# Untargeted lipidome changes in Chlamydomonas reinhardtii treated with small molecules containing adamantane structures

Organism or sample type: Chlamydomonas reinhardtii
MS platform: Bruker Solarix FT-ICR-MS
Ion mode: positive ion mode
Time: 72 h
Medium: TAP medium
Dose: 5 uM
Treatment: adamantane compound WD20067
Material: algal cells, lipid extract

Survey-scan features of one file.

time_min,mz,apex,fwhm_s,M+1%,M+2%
20.65,804.479,2.5e6,27,-,-
20.65,672.509,2.3e6,10,46,-
20.66,1928.074,4.4e6,17,-,-
20.67,767.389,3.2e6,10,50,-
20.67,764.442,2.6e6,7,-,-
20.67,785.553,2.6e6,11,-,-
20.68,1668.836,2.1e6,8,99,-
20.68,647.667,1.9e6,2,-,-
20.70,804.567,3.2e6,25,-,-
20.73,1944.755,3.0e6,9,-,-
20.74,1936.353,5.9e6,9,-,-
20.74,760.554,3.5e6,25,63,-
20.74,678.452,3.1e6,15,-,-
20.75,672.483,4.0e6,18,44,-
20.75,760.531,3.6e6,9,45,-
20.75,678.435,3.1e6,14,48,-
20.76,716.527,4.5e6,21,-,-
20.77,784.554,3.2e6,21,-,-
20.77,716.452,2.4e6,22,48,-
20.78,1940.547,4.7e6,8,-,-
20.78,1923.885,2.9e6,7,-,-
20.78,1511.785,2.7e6,5,-,-
20.81,767.432,5.3e6,15,-,-
20.81,1928.024,4.2e6,7,-,-
20.81,716.504,3.6e6,9,-,-
20.81,647.305,2.3e6,4,-,-
20.82,1932.183,5.2e6,10,-,-
20.82,672.440,2.3e6,19,46,-
20.82,717.531,1.9e6,19,-,-
20.83,767.338,4.8e6,19,-,-
20.83,628.482,2.6e6,17,48,-
20.83,647.280,2.2e6,4,-,-
20.85,767.409,5.8e6,14,45,-
20.85,381.219,2.1e6,3,-,-
20.86,763.330,3.1e6,5,32,-
20.87,767.452,5.7e6,12,48,14
20.87,716.550,4.1e6,9,54,-
20.87,190.622,2.7e6,5,-,-
20.87,768.342,2.0e6,19,-,-
20.87,383.704,1.8e6,23,52,-
